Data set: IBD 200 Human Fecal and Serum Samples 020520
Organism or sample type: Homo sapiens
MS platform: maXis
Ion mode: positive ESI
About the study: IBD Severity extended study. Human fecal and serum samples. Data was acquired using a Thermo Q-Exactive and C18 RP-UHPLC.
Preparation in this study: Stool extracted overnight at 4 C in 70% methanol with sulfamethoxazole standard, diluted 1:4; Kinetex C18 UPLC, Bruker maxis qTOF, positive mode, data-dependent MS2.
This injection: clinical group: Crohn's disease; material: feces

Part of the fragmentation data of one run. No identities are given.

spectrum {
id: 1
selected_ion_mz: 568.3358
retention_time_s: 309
80.054 (400)
89.060 (831)
102.067 (677)
124.080 (789)
133.086 (999)
144.077 (316)
146.093 (354)
166.089 (371)
177.111 (612)
221.140 (405)
}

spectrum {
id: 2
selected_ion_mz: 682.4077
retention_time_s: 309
89.059 (564)
102.067 (293)
124.080 (336)
133.086 (999)
144.077 (160)
146.094 (329)
155.100 (225)
168.107 (175)
177.112 (619)
188.103 (151)
}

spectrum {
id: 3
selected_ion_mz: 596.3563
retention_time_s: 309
80.055 (253)
89.060 (561)
102.068 (324)
124.081 (435)
133.085 (999)
144.077 (202)
146.092 (308)
166.090 (298)
177.111 (532)
430.270 (199)
}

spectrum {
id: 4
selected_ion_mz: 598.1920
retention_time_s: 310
80.054 (346)
87.044 (225)
89.059 (999)
102.068 (409)
124.081 (416)
133.086 (972)
146.093 (273)
177.112 (213)
188.103 (178)
470.269 (230)
}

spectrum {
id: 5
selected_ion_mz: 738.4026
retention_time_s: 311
89.060 (283)
124.081 (103)
133.086 (144)
146.095 (84)
166.091 (83)
177.111 (114)
180.101 (103)
432.206 (275)
434.222 (999)
435.224 (274)
}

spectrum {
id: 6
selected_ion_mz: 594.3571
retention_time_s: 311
73.030 (199)
89.059 (918)
102.068 (679)
124.080 (853)
133.085 (987)
144.076 (394)
146.093 (352)
155.098 (474)
177.113 (999)
221.137 (214)
}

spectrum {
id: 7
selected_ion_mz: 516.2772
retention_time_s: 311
102.066 (111)
131.070 (44)
137.058 (55)
162.112 (999)
163.117 (47)
168.104 (46)
270.118 (50)
313.164 (52)
457.084 (45)
457.198 (105)
}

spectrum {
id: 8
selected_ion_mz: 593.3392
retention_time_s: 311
89.059 (636)
102.066 (309)
124.079 (379)
133.086 (999)
144.076 (208)
146.094 (314)
166.090 (162)
177.111 (622)
188.103 (222)
221.135 (171)
}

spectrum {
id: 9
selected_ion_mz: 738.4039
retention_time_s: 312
73.029 (63)
89.061 (160)
102.067 (66)
133.086 (142)
168.102 (63)
180.102 (81)
432.210 (60)
434.222 (999)
435.224 (293)
436.222 (98)
}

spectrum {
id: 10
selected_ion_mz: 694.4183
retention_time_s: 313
87.044 (259)
89.059 (752)
102.068 (246)
124.081 (561)
133.085 (999)
146.093 (505)
155.099 (277)
177.112 (756)
188.102 (230)
190.120 (252)
}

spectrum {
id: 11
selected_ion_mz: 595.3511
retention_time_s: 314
73.028 (208)
87.042 (160)
89.059 (999)
102.068 (398)
133.085 (639)
177.111 (304)
180.101 (215)
345.177 (160)
470.264 (255)
595.349 (171)
}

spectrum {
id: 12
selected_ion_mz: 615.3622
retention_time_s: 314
89.061 (531)
102.068 (337)
124.080 (535)
133.086 (999)
144.078 (138)
166.089 (223)
177.113 (463)
188.102 (145)
210.117 (180)
265.163 (126)
}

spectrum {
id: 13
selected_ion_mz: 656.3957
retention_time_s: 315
89.059 (507)
102.068 (476)
124.082 (253)
133.086 (999)
144.076 (289)
146.094 (356)
155.099 (260)
166.089 (410)
177.112 (561)
188.102 (326)
}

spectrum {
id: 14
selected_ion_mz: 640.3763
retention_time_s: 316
80.054 (233)
89.060 (663)
102.067 (297)
124.080 (539)
133.085 (999)
144.076 (326)
146.096 (236)
155.099 (249)
177.111 (816)
188.104 (267)
}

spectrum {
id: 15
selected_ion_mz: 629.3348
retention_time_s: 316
89.059 (379)
102.068 (460)
124.080 (419)
133.085 (999)
144.077 (266)
146.094 (346)
166.090 (179)
177.113 (657)
188.103 (250)
221.136 (194)
}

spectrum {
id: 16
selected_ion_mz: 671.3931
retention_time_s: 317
89.059 (615)
102.068 (340)
133.086 (999)
144.075 (229)
146.094 (254)
166.090 (169)
168.106 (185)
177.112 (502)
221.139 (202)
254.139 (196)
}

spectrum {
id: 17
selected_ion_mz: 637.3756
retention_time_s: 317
80.055 (208)
89.060 (495)
102.068 (307)
124.081 (333)
133.085 (999)
144.077 (215)
146.094 (432)
177.111 (768)
188.104 (312)
221.139 (259)
}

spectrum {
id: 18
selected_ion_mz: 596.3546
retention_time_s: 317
89.060 (640)
102.067 (417)
124.081 (687)
133.085 (999)
144.077 (367)
146.094 (386)
166.094 (230)
177.111 (514)
188.102 (250)
596.351 (269)
}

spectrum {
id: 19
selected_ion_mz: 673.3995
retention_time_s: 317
80.055 (216)
89.059 (393)
102.067 (308)
124.081 (442)
133.086 (999)
146.094 (597)
166.090 (231)
177.111 (738)
188.104 (224)
221.139 (244)
}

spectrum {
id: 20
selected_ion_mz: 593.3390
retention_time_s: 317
73.029 (173)
89.060 (430)
102.067 (238)
124.079 (257)
133.085 (999)
144.076 (239)
146.093 (209)
166.090 (182)
177.113 (626)
188.104 (326)
}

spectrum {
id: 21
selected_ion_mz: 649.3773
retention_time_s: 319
80.056 (157)
89.059 (370)
102.068 (338)
124.080 (354)
133.085 (999)
144.077 (141)
155.099 (125)
177.113 (371)
188.102 (170)
221.142 (142)
}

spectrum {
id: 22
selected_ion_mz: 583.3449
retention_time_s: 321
89.060 (420)
102.067 (201)
124.080 (439)
133.086 (999)
144.075 (177)
155.099 (141)
166.090 (327)
177.111 (312)
188.103 (161)
210.117 (124)
}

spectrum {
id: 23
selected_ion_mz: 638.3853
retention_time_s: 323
73.029 (161)
89.060 (524)
102.068 (314)
124.080 (330)
133.086 (999)
144.078 (144)
146.093 (389)
166.088 (209)
177.111 (255)
210.115 (292)
}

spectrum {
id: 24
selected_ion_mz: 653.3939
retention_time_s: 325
87.042 (72)
89.059 (142)
124.080 (123)
133.085 (150)
146.093 (56)
166.088 (56)
177.112 (91)
218.115 (71)
236.128 (999)
361.211 (245)
}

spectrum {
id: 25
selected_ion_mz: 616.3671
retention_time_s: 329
89.059 (214)
124.082 (434)
133.086 (999)
144.080 (354)
146.095 (216)
155.099 (246)
166.088 (527)
188.103 (330)
221.140 (207)
232.129 (289)
}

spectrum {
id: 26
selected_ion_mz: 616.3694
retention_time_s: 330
89.060 (838)
102.068 (475)
124.079 (282)
133.087 (999)
144.075 (356)
177.113 (640)
188.103 (506)
221.139 (280)
232.130 (475)
254.138 (289)
}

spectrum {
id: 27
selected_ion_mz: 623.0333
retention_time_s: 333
393.971 (159)
413.980 (83)
415.971 (94)
455.991 (153)
475.995 (203)
477.989 (307)
540.005 (770)
541.011 (82)
558.015 (276)
623.031 (999)
}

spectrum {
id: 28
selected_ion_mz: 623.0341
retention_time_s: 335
331.955 (95)
393.969 (146)
413.978 (103)
415.972 (132)
455.989 (139)
475.993 (225)
477.991 (263)
540.004 (957)
558.017 (314)
623.032 (999)
}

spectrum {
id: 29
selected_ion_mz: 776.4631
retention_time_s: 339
89.060 (64)
123.041 (51)
180.101 (656)
303.177 (48)
305.187 (141)
359.196 (92)
482.268 (47)
484.279 (999)
485.278 (291)
772.869 (45)
}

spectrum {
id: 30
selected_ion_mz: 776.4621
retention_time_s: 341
177.113 (57)
180.102 (731)
181.104 (139)
305.190 (279)
306.185 (68)
359.200 (96)
361.202 (50)
470.261 (80)
484.284 (999)
485.284 (285)
}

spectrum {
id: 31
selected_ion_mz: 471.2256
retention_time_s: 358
123.040 (59)
159.115 (52)
222.885 (43)
413.265 (190)
429.231 (146)
435.246 (999)
436.257 (332)
447.235 (48)
}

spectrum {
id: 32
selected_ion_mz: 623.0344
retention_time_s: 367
393.973 (130)
413.976 (97)
415.975 (83)
455.989 (150)
475.994 (171)
477.989 (309)
540.007 (773)
541.011 (123)
558.017 (261)
623.033 (999)
}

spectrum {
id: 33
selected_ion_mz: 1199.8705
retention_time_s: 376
415.281 (935)
416.285 (260)
417.293 (31)
433.292 (75)
807.574 (999)
808.578 (523)
809.581 (165)
810.577 (36)
}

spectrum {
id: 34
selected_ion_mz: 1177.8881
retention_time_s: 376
357.280 (999)
358.282 (245)
375.289 (478)
376.294 (111)
393.297 (87)
767.584 (122)
768.582 (60)
785.592 (922)
786.597 (422)
787.602 (119)
}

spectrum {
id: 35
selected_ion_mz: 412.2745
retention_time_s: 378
121.101 (103)
123.080 (165)
149.134 (110)
181.081 (169)
223.092 (214)
275.201 (177)
339.163 (167)
357.279 (999)
358.279 (160)
397.320 (153)
}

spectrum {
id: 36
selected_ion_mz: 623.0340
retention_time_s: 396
393.973 (115)
413.976 (95)
415.975 (87)
455.989 (111)
475.997 (139)
477.990 (281)
540.005 (785)
541.008 (71)
558.018 (212)
623.031 (999)
}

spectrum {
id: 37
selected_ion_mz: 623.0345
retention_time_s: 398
393.968 (172)
413.976 (116)
415.971 (130)
455.989 (159)
475.994 (169)
477.990 (345)
540.006 (801)
541.003 (99)
558.015 (196)
623.031 (999)
}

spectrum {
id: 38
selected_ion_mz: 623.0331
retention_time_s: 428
351.959 (92)
393.970 (134)
413.977 (141)
415.971 (105)
455.990 (174)
475.996 (133)
477.989 (351)
540.006 (898)
558.015 (247)
623.032 (999)
}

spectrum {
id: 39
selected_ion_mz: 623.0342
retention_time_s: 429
351.958 (66)
393.972 (79)
415.975 (124)
455.987 (125)
475.991 (148)
477.991 (310)
540.006 (819)
541.016 (70)
558.016 (205)
623.032 (999)
}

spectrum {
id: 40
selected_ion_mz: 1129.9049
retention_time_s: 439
341.284 (96)
359.294 (999)
360.299 (246)
361.302 (41)
735.592 (52)
753.604 (118)
754.603 (36)
755.600 (23)
}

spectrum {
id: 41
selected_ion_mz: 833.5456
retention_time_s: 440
80.948 (224)
82.944 (46)
210.113 (50)
337.116 (45)
455.315 (100)
457.245 (999)
457.338 (67)
458.251 (309)
459.241 (271)
460.247 (92)
}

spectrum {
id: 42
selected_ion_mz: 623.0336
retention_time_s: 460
393.972 (172)
413.978 (182)
415.972 (136)
455.987 (177)
475.991 (203)
477.988 (344)
540.006 (863)
541.007 (125)
558.021 (282)
623.030 (999)
}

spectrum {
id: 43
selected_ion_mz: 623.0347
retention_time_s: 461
393.969 (129)
413.981 (77)
415.972 (127)
455.987 (126)
475.992 (239)
477.987 (308)
540.007 (940)
541.012 (135)
558.017 (323)
623.031 (999)
}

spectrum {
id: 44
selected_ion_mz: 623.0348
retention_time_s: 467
393.971 (188)
415.973 (113)
455.987 (162)
475.993 (250)
477.987 (399)
540.006 (999)
541.008 (133)
558.018 (289)
597.337 (106)
623.031 (828)
}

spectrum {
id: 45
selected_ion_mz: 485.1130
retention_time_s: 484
123.042 (100)
158.964 (58)
197.077 (55)
209.079 (87)
211.094 (66)
485.113 (999)
}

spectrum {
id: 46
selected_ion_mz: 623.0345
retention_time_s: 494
393.974 (121)
413.980 (75)
415.975 (120)
455.988 (116)
475.994 (139)
477.989 (290)
540.005 (756)
541.015 (59)
558.019 (265)
623.031 (999)
}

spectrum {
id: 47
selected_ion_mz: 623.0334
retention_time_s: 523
393.972 (152)
395.967 (68)
413.977 (97)
415.977 (105)
455.990 (116)
475.997 (144)
477.989 (236)
540.007 (742)
558.015 (305)
623.031 (999)
}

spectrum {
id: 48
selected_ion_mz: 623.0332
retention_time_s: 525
393.972 (136)
413.977 (109)
415.977 (103)
455.987 (166)
475.995 (145)
477.989 (309)
540.006 (920)
541.008 (77)
558.015 (319)
623.034 (999)
}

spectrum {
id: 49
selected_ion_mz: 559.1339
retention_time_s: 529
80.951 (49)
90.975 (46)
132.989 (49)
137.059 (55)
158.964 (71)
209.077 (61)
221.117 (60)
239.095 (46)
295.154 (126)
559.132 (999)
}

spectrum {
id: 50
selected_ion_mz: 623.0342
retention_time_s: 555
393.973 (131)
415.975 (119)
455.991 (135)
457.980 (70)
475.993 (105)
477.989 (272)
540.004 (765)
541.011 (83)
558.016 (271)
623.032 (999)
}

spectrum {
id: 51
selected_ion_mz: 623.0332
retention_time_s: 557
393.968 (177)
413.976 (84)
415.971 (138)
455.985 (204)
475.993 (238)
477.987 (304)
540.005 (999)
541.007 (136)
558.016 (364)
623.032 (967)
}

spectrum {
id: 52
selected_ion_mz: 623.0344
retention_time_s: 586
331.953 (95)
393.973 (116)
413.978 (142)
415.974 (170)
455.992 (173)
475.997 (188)
477.988 (298)
540.004 (999)
558.015 (378)
623.029 (976)
}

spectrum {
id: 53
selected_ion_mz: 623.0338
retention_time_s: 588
216.921 (84)
393.972 (236)
455.984 (184)
475.992 (187)
477.992 (324)
479.006 (88)
540.006 (765)
541.009 (165)
558.018 (261)
623.032 (999)
}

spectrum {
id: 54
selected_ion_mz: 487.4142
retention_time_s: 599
90.978 (84)
123.042 (194)
137.059 (69)
158.966 (168)
179.109 (69)
184.887 (200)
209.081 (140)
216.922 (176)
485.365 (118)
487.411 (999)
}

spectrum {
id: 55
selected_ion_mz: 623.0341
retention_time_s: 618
123.041 (98)
216.924 (120)
226.951 (234)
415.970 (103)
455.988 (169)
475.995 (135)
477.989 (192)
540.005 (838)
541.010 (105)
623.035 (999)
}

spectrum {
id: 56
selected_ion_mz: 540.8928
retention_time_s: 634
123.039 (100)
177.091 (93)
193.087 (119)
200.953 (999)
226.950 (109)
237.113 (185)
295.153 (110)
336.926 (175)
538.298 (132)
539.274 (255)
}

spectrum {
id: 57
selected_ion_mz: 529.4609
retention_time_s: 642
90.975 (132)
123.043 (138)
158.963 (216)
181.080 (72)
190.924 (61)
200.951 (138)
226.951 (108)
279.114 (78)
353.157 (63)
529.460 (999)
}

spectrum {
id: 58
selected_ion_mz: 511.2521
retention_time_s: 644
90.976 (420)
123.041 (772)
137.059 (245)
142.938 (999)
181.083 (253)
193.083 (324)
209.077 (268)
237.109 (241)
251.127 (271)
509.262 (544)
}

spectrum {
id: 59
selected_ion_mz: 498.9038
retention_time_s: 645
83.061 (103)
90.977 (199)
123.041 (281)
158.963 (565)
216.921 (95)
226.952 (999)
237.108 (190)
496.259 (133)
497.232 (217)
497.269 (120)
}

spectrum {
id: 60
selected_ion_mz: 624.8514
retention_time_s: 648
216.924 (40)
226.953 (87)
393.971 (34)
455.990 (29)
475.991 (48)
477.992 (55)
540.007 (120)
558.018 (52)
622.029 (999)
623.031 (192)
}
